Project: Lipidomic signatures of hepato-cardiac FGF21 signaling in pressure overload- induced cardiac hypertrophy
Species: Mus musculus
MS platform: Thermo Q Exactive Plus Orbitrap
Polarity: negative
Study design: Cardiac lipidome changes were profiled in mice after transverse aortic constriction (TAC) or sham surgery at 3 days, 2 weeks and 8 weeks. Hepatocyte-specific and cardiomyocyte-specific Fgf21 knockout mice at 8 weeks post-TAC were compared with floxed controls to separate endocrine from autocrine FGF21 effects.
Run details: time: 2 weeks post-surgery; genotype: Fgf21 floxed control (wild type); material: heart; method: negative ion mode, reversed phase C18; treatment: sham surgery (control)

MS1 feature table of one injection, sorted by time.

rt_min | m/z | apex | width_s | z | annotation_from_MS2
9.75 | 775.5504 | 1.2e6 | 16 | 1 | PG 36:1, C42H81O10P [M-H]-
9.79 | 862.5977 | 1.5e6 | 12 | 1 |
9.82 | 830.5935 | 5.5e7 | 14 | 1 | PC 36:2, C44H84NO8P [M+HCOO]-
9.82 | 724.5298 | 1.1e6 | 10 | 1 |
9.87 | 979.5227 | 4.7e5 | 18 | - |
9.88 | 718.5311 | 5.3e5 | 14 | - |
9.92 | 716.5249 | 5.4e6 | 13 | 1 | PE 34:1, C39H76NO8P [M-H]-
9.92 | 857.6123 | 4.1e5 | 15 | 1 |
10.02 | 736.5300 | 9.8e5 | 10 | 1 | C42H76NO7P [M-H]-
10.05 | 790.6168 | 4.4e5 | 14 | - |
10.06 | 915.4696 | 1.0e6 | 21 | 1 |
10.10 | 789.6135 | 9.6e5 | 14 | - | SM 37:1;O2, C42H85N2O6P [M+HCOO]-
10.11 | 893.6120 | 6.8e5 | 15 | 1 |
10.15 | 892.6085 | 1.2e6 | 15 | - | PC 41:6, C49H86NO8P [M+HCOO]-
10.17 | 766.5405 | 1.0e8 | 11 | 1 |
10.17 | 866.4654 | 6.6e6 | 10 | 1 |
10.21 | 762.5670 | 6.8e5 | 24 | 1 |
10.27 | 584.5266 | 1.3e6 | 9 | 1 |
10.29 | 792.5564 | 8.5e6 | 11 | 1 | PE 40:5, C45H80NO8P [M-H]-
10.33 | 792.5763 | 4.5e5 | 10 | 1 |
10.35 | 804.5564 | 5.3e5 | 12 | 1 | C46H79NO8P-
10.39 | 201.8582 | 4.2e5 | 20 | - |
10.42 | 200.8581 | 1.9e6 | 20 | - |
10.42 | 864.6140 | 1.1e6 | 13 | 1 |
10.42 | 258.9009 | 6.6e5 | 18 | - |
10.43 | 342.8559 | 4.6e5 | 13 | - |
10.48 | 788.5826 | 2.4e6 | 12 | 1 |
10.48 | 906.6249 | 4.7e5 | 10 | 1 | PC 42:6, C50H88NO8P [M+HCOO]-
10.56 | 818.5927 | 7.7e5 | 20 | 1 |
10.56 | 891.4695 | 6.4e5 | 8 | 1 |
10.57 | 159.9744 | 4.7e5 | 27 | - |
10.58 | 880.6085 | 2.6e6 | 13 | 1 |
10.59 | 815.6298 | 4.5e5 | 13 | 1 | SM 39:2;O2, C44H87N2O6P [M+HCOO]-
10.61 | 742.5408 | 2.2e7 | 13 | 1 |
10.62 | 842.4653 | 1.5e6 | 9 | 1 |
10.62 | 765.5861 | 5.0e5 | 17 | - |
10.66 | 764.5825 | 1.1e6 | 23 | - |
10.67 | 856.6082 | 3.1e6 | 16 | 1 | PC 38:3, C46H86NO8P [M+HCOO]-
10.68 | 750.5450 | 3.8e6 | 12 | 1 |
10.69 | 768.5576 | 4.7e5 | 14 | 1 |
10.71 | 774.5455 | 1.0e8 | 11 | 1 |
10.71 | 850.4699 | 4.9e5 | 11 | 1 |
10.71 | 159.9743 | 4.5e5 | 3 | 1 |
10.72 | 874.4705 | 1.0e7 | 11 | 1 |
10.72 | 872.4764 | 5.1e5 | 10 | 1 |
10.74 | 596.5265 | 2.1e6 | 10 | 1 |
10.76 | 710.5042 | 4.5e5 | 11 | 1 |
10.80 | 800.5609 | 1.9e6 | 12 | 1 | C47H80NO7P [M-H]-
10.80 | 923.4746 | 1.2e6 | 21 | 1 |
10.87 | 804.5564 | 3.4e6 | 11 | 1 | C46H80NO8P [M-H]-
10.92 | 791.6016 | 5.6e5 | 26 | - |
10.97 | 790.5983 | 1.3e6 | 23 | - |
10.97 | 868.6090 | 6.3e5 | 17 | 1 | PC 39:4, C47H86NO8P [M+HCOO]-
11.10 | 674.5142 | 5.2e5 | 12 | 1 |
11.18 | 200.8581 | 4.1e6 | 42 | - |
11.18 | 201.8582 | 1.0e6 | 42 | - |
11.19 | 258.9010 | 1.5e6 | 38 | - |
11.20 | 752.5617 | 6.8e5 | 12 | 1 |
11.21 | 198.8636 | 4.7e5 | 41 | - |
11.24 | 776.5617 | 5.8e6 | 12 | 1 | C45H80NO7P [M-H]-
11.29 | 840.6137 | 4.6e5 | 19 | 1 | C46H86NO7P [M+HCOO]-
11.32 | 888.6257 | 4.6e5 | 10 | 1 |
11.39 | 792.5567 | 1.0e7 | 12 | 1 | PE 40:5, C45H80NO8P [M-H]-
11.39 | 700.5301 | 7.0e6 | 13 | 1 | C39H76NO7P [M-H]-
11.39 | 941.4852 | 4.1e5 | 11 | 1 |
11.44 | 768.5562 | 3.6e6 | 12 | 1 | PE 38:3, C43H80NO8P [M-H]-
11.48 | 844.6085 | 4.8e5 | 15 | 1 | PC 37:2, C45H86NO8P [M+HCOO]-
11.59 | 750.5457 | 2.6e7 | 13 | 1 | C43H78NO7P [M-H]-
11.59 | 899.4746 | 1.1e6 | 13 | 1 |
11.61 | 882.6243 | 1.3e6 | 14 | 1 |
11.63 | 850.4707 | 1.3e6 | 11 | 1 |
11.67 | 159.9744 | 6.6e5 | 163 | - |
11.67 | 728.5521 | 5.6e5 | 14 | - |
11.67 | 829.6453 | 4.9e5 | 14 | - | SM 40:2;O2, C45H89N2O6P [M+HCOO]-
11.70 | 803.6301 | 1.5e7 | 14 | 1 | SM 38:1;O2, C43H87N2O6P [M+HCOO]-
11.72 | 726.5457 | 4.9e6 | 14 | 1 | C41H77NO7P-
11.73 | 776.5614 | 8.0e6 | 13 | 1 | C45H80NO7P [M-H]-
11.73 | 906.6246 | 5.8e5 | 15 | 1 | PC 42:6, C50H88NO8P [M+HCOO]-
11.73 | 925.4905 | 4.7e5 | 10 | 1 |
11.73 | 876.4876 | 4.2e5 | 10 | 1 |
11.76 | 780.5559 | 9.3e5 | 12 | 1 |
11.90 | 806.5935 | 8.3e6 | 14 | 1 |
11.94 | 808.5994 | 1.0e6 | 14 | - |
12.01 | 816.6171 | 7.3e5 | 23 | 1 |
12.13 | 726.5458 | 5.9e6 | 14 | 1 | C41H78NO7P [M-H]-
12.13 | 855.6609 | 5.3e6 | 11 | 1 | SM 42:3;O2, C47H91N2O6P [M+HCOO]-
12.15 | 752.5611 | 1.3e6 | 14 | - |
12.19 | 753.5645 | 6.4e5 | 14 | 1 |
12.23 | 832.6091 | 2.6e7 | 21 | 1 |
12.23 | 829.6460 | 2.8e6 | 14 | 1 |
12.31 | 778.5770 | 9.2e5 | 13 | 1 | C45H82NO7P [M-H]-
12.36 | 788.5613 | 6.0e5 | 13 | - | C46H80NO7P [M-H]-
12.43 | 610.5424 | 4.9e6 | 10 | 1 | C37H72NO5-
12.43 | 794.5721 | 3.6e6 | 13 | 1 | PE 40:4, C45H82NO8P [M-H]-
12.45 | 724.5203 | 1.7e6 | 10 | 1 |
12.46 | 627.5325 | 4.9e5 | 11 | - |
12.52 | 818.5723 | 1.0e6 | 12 | 1 | C47H82NO8P [M-H]-
12.61 | 342.8559 | 4.8e5 | 39 | - |
12.66 | 258.9010 | 1.7e6 | 8 | 1 |
12.66 | 212.9103 | 4.3e5 | 35 | - |
12.67 | 200.8581 | 5.0e6 | 27 | - |
12.67 | 201.8583 | 1.1e6 | 27 | 1 |
12.67 | 198.8637 | 6.0e5 | 27 | - |
12.67 | 259.9012 | 4.0e5 | 26 | - |
12.73 | 718.5409 | 1.1e6 | 13 | 1 |
12.77 | 728.5618 | 1.0e6 | 14 | 1 |
12.82 | 199.8504 | 4.3e5 | 25 | - |
12.89 | 776.5616 | 1.1e6 | 15 | - |
12.91 | 186.1027 | 5.4e5 | 153 | - |
12.93 | 800.6274 | 6.1e5 | 13 | 1 |
12.95 | 777.5650 | 5.5e5 | 16 | 1 |
13.00 | 636.5586 | 5.2e6 | 6 | 1 |
13.00 | 750.5353 | 1.5e6 | 6 | 1 |
13.01 | 752.5607 | 1.5e6 | 8 | 1 |
13.01 | 653.5486 | 5.4e5 | 6 | 1 |
13.02 | 805.6457 | 6.7e5 | 10 | 1 | SM 38:0;O2, C43H89N2O6P [M+HCOO]-
13.04 | 714.5457 | 7.1e5 | 7 | 1 |
13.04 | 812.5825 | 4.3e5 | 6 | 1 |
13.05 | 744.5568 | 3.1e7 | 6 | 1 |
13.05 | 893.4856 | 8.2e5 | 6 | 1 |
13.05 | 844.4813 | 7.3e5 | 6 | 1 |
13.07 | 858.6246 | 1.8e6 | 28 | 1 | PC 38:2, C46H88NO8P [M+HCOO]-
13.10 | 764.5612 | 8.3e5 | 5 | 1 |
13.10 | 966.6359 | 6.7e5 | 4 | 1 |
13.12 | 843.6609 | 2.4e6 | 5 | 1 | SM 41:2;O2, C46H91N2O6P [M+HCOO]-
13.12 | 852.6583 | 1.3e6 | 5 | 1 |
13.13 | 794.5720 | 2.6e6 | 4 | 1 | PE 40:4, C45H82NO8P [M-H]-
13.13 | 636.5581 | 1.5e6 | 4 | 1 |
13.13 | 820.5877 | 7.8e5 | 5 | 1 |
13.13 | 750.5340 | 4.0e5 | 4 | 1 |
13.15 | 817.6459 | 1.4e7 | 6 | 1 | SM 39:1;O2, C44H89N2O6P [M+HCOO]-
13.15 | 875.6874 | 2.1e6 | 5 | 1 |
13.16 | 770.5719 | 3.6e6 | 6 | 1 |
13.16 | 688.5896 | 1.3e6 | 4 | 1 |
13.16 | 857.6768 | 9.6e5 | 5 | 1 | SM 42:2;O2, C47H93N2O6P [M+HCOO]-
13.16 | 802.5647 | 4.5e5 | 3 | 1 |
13.17 | 849.6715 | 6.5e5 | 5 | 1 |
13.18 | 612.5579 | 7.8e5 | 5 | 1 |
13.20 | 1185.7370 | 1.2e6 | 7 | 1 |
13.20 | 918.6612 | 4.6e5 | 5 | 1 |
13.20 | 820.6089 | 4.2e5 | 6 | 1 |
13.22 | 825.6055 | 1.2e6 | 4 | 1 |
13.22 | 906.6365 | 4.7e5 | 3 | - |
13.23 | 892.6452 | 6.1e5 | 6 | 1 |
13.23 | 723.5360 | 5.2e5 | 15 | 1 |
13.24 | 828.5925 | 5.7e6 | 4 | 1 |
13.24 | 609.5582 | 2.7e6 | 12 | 1 |
13.24 | 873.6715 | 1.2e6 | 4 | 1 |
13.24 | 816.6136 | 4.0e5 | 8 | 1 |
13.26 | 802.5771 | 7.3e7 | 4 | 1 |
13.26 | 778.5770 | 1.7e7 | 5 | 1 |
13.26 | 902.5022 | 3.2e6 | 4 | 1 |
13.26 | 846.6238 | 1.5e6 | 8 | 1 | PC 37:1, C45H88NO8P [M+HCOO]-
13.26 | 878.5018 | 6.4e5 | 5 | 1 |
13.28 | 843.6606 | 4.8e6 | 6 | 1 |
13.28 | 581.5271 | 7.9e5 | 8 | 1 |
13.28 | 951.5062 | 7.8e5 | 6 | 1 |
13.30 | 624.5580 | 4.9e6 | 3 | 1 | C38H74NO5-
13.30 | 738.5361 | 8.5e5 | 4 | 1 |
13.32 | 792.6139 | 2.0e6 | 8 | 1 |
13.33 | 890.6413 | 2.0e6 | 3 | 1 |
13.34 | 200.8581 | 2.1e6 | 8 | - |
13.34 | 656.5846 | 7.7e5 | 5 | 1 | C39H78NO6-
13.34 | 258.9010 | 6.6e5 | 8 | - |
13.34 | 770.5608 | 4.2e5 | 5 | 1 |
13.35 | 201.8582 | 4.7e5 | 8 | - |
13.37 | 702.5457 | 3.0e6 | 5 | 1 | C39H78NO7P [M-H]-
13.38 | 804.5928 | 5.5e6 | 9 | 1 | C47H84NO7P [M-H]-
13.38 | 780.5929 | 3.5e6 | 4 | 1 |
13.38 | 818.6299 | 1.2e6 | 7 | 1 |
13.39 | 814.6429 | 4.1e5 | 4 | 1 |
13.41 | 764.5513 | 9.7e5 | 4 | 1 |
13.41 | 868.6448 | 6.4e5 | 4 | 1 |
13.41 | 758.5718 | 4.9e5 | 6 | 1 |
13.43 | 728.5616 | 3.7e7 | 4 | 1 |
13.43 | 650.5740 | 4.3e6 | 3 | 1 |
13.43 | 828.4865 | 1.3e6 | 5 | 1 |
13.43 | 877.4904 | 7.6e5 | 4 | 1 |
13.43 | 667.5644 | 4.1e5 | 3 | - |
13.45 | 778.5768 | 1.7e7 | 4 | 1 | C45H81NO7P-
13.45 | 797.6443 | 6.1e5 | 6 | - |
13.45 | 971.6535 | 5.3e5 | 5 | 1 |
13.45 | 781.5850 | 4.3e5 | 3 | - |
13.47 | 857.6763 | 8.1e7 | 5 | 1 | SM 42:2;O2, C47H93N2O6P [M+HCOO]-
13.47 | 797.6567 | 5.6e5 | 5 | 1 |
13.47 | 1006.6060 | 5.4e5 | 4 | 1 |
13.47 | 822.6035 | 5.3e5 | 4 | 1 | PE 42:4, C47H86NO8P [M-H]-
13.50 | 831.6613 | 8.3e7 | 6 | 1 |
13.50 | 771.6418 | 8.2e5 | 5 | 1 |
13.50 | 945.6380 | 7.1e5 | 6 | 1 |
13.50 | 771.6296 | 6.2e5 | 7 | 1 |
13.50 | 821.6321 | 5.1e5 | 6 | 1 |
13.50 | 848.6499 | 4.0e5 | 7 | 1 |
13.51 | 870.6685 | 3.1e6 | 4 | 1 |
13.51 | 980.5902 | 5.7e5 | 6 | 1 |
13.53 | 844.6527 | 1.7e7 | 4 | 1 |
13.53 | 834.6246 | 2.5e6 | 6 | 1 |
13.53 | 730.5774 | 2.1e6 | 4 | 1 |
13.53 | 798.6480 | 1.3e6 | 4 | 1 |
13.53 | 912.6410 | 5.4e5 | 3 | - |
13.55 | 158.9743 | 7.2e6 | 36 | - |
13.55 | 860.6397 | 3.7e6 | 8 | 1 |
13.55 | 958.6305 | 2.8e6 | 4 | 1 |
13.55 | 159.9744 | 9.3e5 | 7 | - |
13.57 | 754.5769 | 6.8e6 | 5 | 1 |
13.57 | 780.5927 | 4.0e6 | 5 | 1 |
13.57 | 883.6925 | 5.0e5 | 5 | 1 | SM 44:3;O2, C49H95N2O6P [M+HCOO]-
13.58 | 806.6086 | 1.1e6 | 5 | 1 |
13.58 | 769.6238 | 4.2e5 | 4 | 1 |
13.62 | 186.1027 | 4.2e5 | 94 | - |
13.63 | 844.6089 | 6.8e5 | 12 | 1 |
13.63 | 706.5613 | 6.0e5 | 5 | 1 |
13.63 | 870.6688 | 5.2e5 | 4 | - |
13.65 | 638.5741 | 3.5e7 | 4 | 1 |
13.65 | 752.5513 | 4.5e6 | 4 | 1 |
13.65 | 655.5641 | 2.6e6 | 4 | 1 |
13.65 | 628.5451 | 1.1e6 | 4 | 1 |
13.65 | 665.5930 | 7.8e5 | 4 | - |
13.67 | 854.6740 | 1.3e7 | 4 | 1 |
13.67 | 968.6514 | 4.0e6 | 5 | 1 |
13.67 | 746.5720 | 1.8e6 | 5 | 1 |
13.67 | 871.6647 | 1.4e6 | 5 | 1 |
13.67 | 844.6446 | 8.7e5 | 4 | - |
13.69 | 772.5874 | 4.3e6 | 5 | 1 | PE 38:1, C43H84NO8P [M-H]-
13.69 | 756.5924 | 2.0e6 | 5 | 1 | C43H84NO7P [M-H]-
13.69 | 200.8580 | 1.2e6 | 10 | - |
13.69 | 845.6484 | 1.1e6 | 5 | 1 |
13.69 | 258.9009 | 4.2e5 | 10 | - |
13.70 | 828.6587 | 8.3e6 | 4 | 1 |
13.70 | 942.6358 | 2.9e6 | 3 | 1 |
13.70 | 818.6298 | 5.0e5 | 6 | 1 |
13.72 | 798.6030 | 4.5e5 | 6 | 1 |
13.73 | 690.6055 | 2.3e7 | 3 | 1 |
13.73 | 859.6923 | 3.8e6 | 6 | 1 |
13.73 | 804.5825 | 3.8e6 | 3 | 1 |
13.73 | 707.5955 | 1.5e6 | 3 | 1 |
13.73 | 680.5764 | 7.2e5 | 3 | - |
13.73 | 758.5944 | 4.6e5 | 6 | 1 |
13.76 | 664.5901 | 2.4e7 | 4 | 1 |
13.76 | 778.5669 | 3.5e6 | 4 | 1 |
13.76 | 833.6771 | 2.8e6 | 5 | 1 |
13.76 | 681.5797 | 1.8e6 | 4 | 1 |
13.76 | 654.5611 | 8.3e5 | 3 | 1 |
13.76 | 732.5771 | 5.2e5 | 4 | 1 |
13.76 | 886.6559 | 4.5e5 | 6 | 1 |
13.77 | 847.6720 | 2.3e6 | 3 | 1 |
13.77 | 960.6465 | 1.3e6 | 4 | 1 |
13.77 | 806.6083 | 8.3e5 | 5 | 1 |
13.77 | 822.6034 | 6.7e5 | 4 | 1 | PE 42:4, C47H86NO8P [M-H]-
13.77 | 863.6589 | 4.8e5 | 3 | 1 |
13.79 | 871.6923 | 9.6e5 | 5 | 1 | SM 43:2;O2, C48H95N2O6P [M+HCOO]-
13.79 | 854.6738 | 8.7e5 | 4 | 1 |
13.82 | 959.6542 | 4.6e5 | 7 | - |
13.82 | 994.6069 | 4.6e5 | 6 | 1 |
13.84 | 845.6768 | 2.7e7 | 5 | 1 |
13.84 | 877.7031 | 5.9e5 | 5 | 1 |
13.85 | 858.6685 | 5.3e6 | 4 | 1 |
13.85 | 972.6465 | 1.1e6 | 4 | 1 |
13.85 | 856.6240 | 7.9e5 | 5 | 1 |
13.85 | 875.6591 | 4.4e5 | 4 | 1 |
13.88 | 856.6899 | 1.2e6 | 4 | 1 |
13.88 | 830.6093 | 9.9e5 | 4 | 1 |
13.88 | 806.6087 | 9.5e5 | 5 | 1 |
13.88 | 637.5900 | 5.1e5 | 9 | 1 | C39H77N2O4-
13.88 | 640.5895 | 4.4e5 | 4 | 1 |
13.90 | 970.6678 | 4.5e5 | 4 | 1 |
13.91 | 830.6747 | 1.6e6 | 4 | 1 |
13.91 | 944.6519 | 6.1e5 | 4 | 1 |
13.94 | 710.6319 | 9.2e5 | 3 | 1 |
13.94 | 824.6094 | 8.1e5 | 4 | 1 |
13.95 | 678.6054 | 1.0e6 | 5 | 1 |
13.96 | 684.6160 | 5.7e5 | 6 | 1 |
13.96 | 798.5934 | 5.3e5 | 6 | 1 |
13.96 | 792.5831 | 4.6e5 | 5 | - |
13.97 | 200.8581 | 6.0e6 | 9 | - |
13.97 | 652.5901 | 4.9e6 | 4 | 1 |
13.97 | 258.9010 | 2.0e6 | 8 | 1 |
13.97 | 766.5672 | 1.7e6 | 4 | 1 |
13.97 | 201.8582 | 1.4e6 | 8 | 1 |
13.97 | 669.5801 | 9.2e5 | 4 | 1 |
13.97 | 820.6457 | 7.0e5 | 8 | 1 |
13.97 | 198.8637 | 6.3e5 | 9 | - |
13.97 | 212.9102 | 5.9e5 | 15 | - |
13.97 | 243.8993 | 5.0e5 | 8 | - |
13.97 | 259.9012 | 4.8e5 | 8 | - |
14.00 | 842.6743 | 3.3e6 | 5 | 1 |
14.00 | 956.6520 | 1.5e6 | 5 | 1 |
14.00 | 730.5772 | 1.1e6 | 6 | 1 | C41H81NO7P-
14.00 | 859.6643 | 4.5e5 | 5 | - |
14.01 | 756.5927 | 1.9e6 | 7 | 1 |
14.02 | 874.7008 | 8.5e5 | 3 | 1 |
14.02 | 832.6249 | 4.4e5 | 6 | 1 |
14.02 | 988.6780 | 4.1e5 | 3 | 1 |
14.06 | 678.6057 | 7.6e6 | 4 | 1 |
14.06 | 792.5831 | 1.8e6 | 4 | 1 |
14.06 | 695.5956 | 8.0e5 | 4 | 1 |
14.06 | 806.6088 | 5.1e5 | 4 | 1 |
14.07 | 847.6918 | 5.7e5 | 5 | 1 |
14.10 | 885.7081 | 6.4e5 | 5 | 1 | SM 44:2;O2, C49H97N2O6P [M+HCOO]-
14.10 | 758.6083 | 5.7e5 | 7 | 1 |
14.13 | 859.6924 | 4.6e7 | 6 | 1 |
14.13 | 973.6696 | 5.9e5 | 9 | 1 |
14.13 | 799.6622 | 5.1e5 | 6 | 1 |
14.13 | 1100.7701 | 4.4e5 | 4 | 1 |
14.13 | 927.6800 | 4.0e5 | 9 | 1 |
14.14 | 872.6839 | 2.1e7 | 4 | 1 |
14.14 | 986.6616 | 2.6e6 | 3 | 1 |
14.14 | 826.6782 | 1.6e6 | 4 | 1 |
14.14 | 889.6745 | 1.1e6 | 5 | 1 |
14.14 | 862.6554 | 1.1e6 | 4 | 1 |
14.14 | 940.6718 | 9.0e5 | 3 | 1 |
14.14 | 1008.6224 | 5.1e5 | 9 | 1 |
14.14 | 849.6638 | 4.8e5 | 8 | 1 |
14.15 | 1000.7384 | 4.0e5 | 5 | 1 |
14.21 | 888.6713 | 7.3e5 | 7 | - |
14.23 | 682.5919 | 1.3e6 | 4 | - |
14.23 | 872.6399 | 6.7e5 | 14 | 1 |
14.23 | 760.6082 | 5.9e5 | 4 | 1 |
14.24 | 692.6210 | 4.3e7 | 4 | 1 |
14.24 | 806.5984 | 6.0e6 | 4 | 1 |
14.24 | 709.6109 | 2.9e6 | 4 | 1 |
14.24 | 1076.7699 | 4.9e5 | 4 | 1 |
14.24 | 698.6310 | 4.4e5 | 4 | 1 |
14.28 | 666.6055 | 4.4e7 | 3 | 1 |
14.28 | 856.6895 | 1.9e7 | 4 | 1 |
14.28 | 780.5825 | 4.8e6 | 4 | 1 |
14.28 | 683.5952 | 2.3e6 | 5 | 1 |
14.28 | 846.6606 | 1.2e6 | 4 | 1 |
14.28 | 656.5764 | 1.2e6 | 4 | 1 |
14.28 | 734.5924 | 4.8e5 | 4 | 1 |
14.28 | 924.6773 | 4.3e5 | 4 | 1 |
14.29 | 970.6669 | 4.2e6 | 5 | 1 |
14.29 | 873.6794 | 1.9e6 | 4 | 1 |
14.29 | 1052.7707 | 6.5e5 | 6 | 1 |
14.30 | 800.6188 | 7.0e5 | 5 | 1 | PE 40:1, C45H88NO8P [M-H]-
14.31 | 718.6366 | 4.1e5 | 4 | 1 |
14.33 | 850.6346 | 6.7e5 | 4 | 1 | PE 44:4, C49H90NO8P [M-H]-
14.33 | 914.6877 | 5.0e5 | 8 | 1 | PC 42:2, C50H96NO8P [M+HCOO]-
14.35 | 874.7003 | 2.6e6 | 4 | 1 |
14.35 | 988.6781 | 6.7e5 | 4 | 1 |
14.36 | 692.6214 | 9.6e6 | 4 | 1 |
14.36 | 806.5988 | 2.6e6 | 4 | 1 |
14.36 | 709.6112 | 1.0e6 | 4 | 1 |
14.36 | 682.5921 | 4.3e5 | 4 | - |
14.37 | 861.7087 | 1.6e6 | 7 | 1 |
14.40 | 886.7008 | 6.3e5 | 4 | 1 | C50H96NO11-
14.43 | 201.8582 | 1.8e6 | 13 | 1 |
14.43 | 198.8637 | 8.9e5 | 11 | - |
14.45 | 200.8581 | 8.6e6 | 11 | - |
14.45 | 258.9010 | 3.2e6 | 11 | - |
14.45 | 694.6370 | 1.5e6 | 4 | 1 |
14.45 | 873.7084 | 1.2e6 | 7 | 1 |
14.45 | 808.6147 | 8.5e5 | 4 | 1 |
14.45 | 243.9531 | 7.0e5 | 6 | - |
14.45 | 259.9012 | 6.2e5 | 11 | - |
14.45 | 212.9102 | 6.0e5 | 19 | - |
14.45 | 217.8777 | 5.6e5 | 17 | - |
14.45 | 202.8564 | 4.7e5 | 11 | - |
14.45 | 161.9125 | 4.0e5 | 7 | - |
14.48 | 858.7056 | 2.8e6 | 4 | 1 |
14.48 | 668.6213 | 1.2e6 | 3 | 1 |
14.48 | 972.6832 | 9.4e5 | 4 | 1 |
14.48 | 782.5986 | 5.2e5 | 3 | 1 |
14.52 | 706.6368 | 4.9e5 | 4 | 1 |
14.52 | 245.8948 | 4.0e5 | 18 | - |
14.53 | 712.6475 | 1.1e6 | 4 | 1 |
14.53 | 243.8994 | 1.0e6 | 18 | - |
14.53 | 244.8972 | 5.2e5 | 17 | - |
14.53 | 826.6247 | 5.1e5 | 4 | 1 |
14.55 | 870.7057 | 6.0e5 | 3 | 1 |
14.55 | 1009.7498 | 5.9e5 | 5 | 1 | C58H106O11P-
14.56 | 680.6213 | 1.9e7 | 5 | 1 |
14.56 | 794.5986 | 3.2e6 | 3 | 1 |
14.56 | 697.6110 | 1.7e6 | 3 | 1 |
14.56 | 670.5926 | 7.7e5 | 5 | 1 |
14.59 | 1028.7706 | 1.1e6 | 5 | 1 |
14.59 | 219.8323 | 5.2e5 | 10 | - |
14.59 | 192.8555 | 4.1e5 | 16 | - |
14.61 | 190.8584 | 6.7e5 | 15 | - |
14.61 | 1054.7869 | 4.9e5 | 6 | 1 |
14.65 | 258.9010 | 1.3e6 | 11 | - |
14.73 | 887.7245 | 4.3e5 | 7 | 1 |
14.75 | 682.6367 | 4.9e5 | 4 | 1 |
14.76 | 916.7034 | 9.8e5 | 8 | 1 | PC 42:1, C50H98NO8P [M+HCOO]-
14.77 | 258.9010 | 1.2e6 | 4 | - |
14.78 | 720.6526 | 4.3e5 | 4 | 1 |
14.82 | 808.6141 | 3.4e6 | 4 | 1 |
14.82 | 711.6265 | 1.7e6 | 4 | 1 |
14.82 | 828.6501 | 1.2e6 | 4 | 1 | PE 42:1, C47H92NO8P [M-H]-
14.82 | 748.5559 | 5.4e5 | 3 | 1 |
14.82 | 1012.7755 | 5.0e5 | 5 | 1 |
14.84 | 694.6367 | 4.4e7 | 4 | 1 |
14.84 | 684.6078 | 1.2e6 | 4 | 1 |
14.84 | 1493.9498 | 8.6e5 | 5 | 1 |
14.89 | 771.4804 | 1.2e6 | 5 | 2 |
14.98 | 1056.8025 | 6.1e5 | 4 | 1 |
15.02 | 1445.9503 | 3.7e6 | 5 | 1 |
15.02 | 696.6525 | 3.4e6 | 5 | 1 |
15.02 | 1469.9504 | 1.2e6 | 5 | 1 |
15.07 | 1495.9654 | 2.0e7 | 5 | 1 |
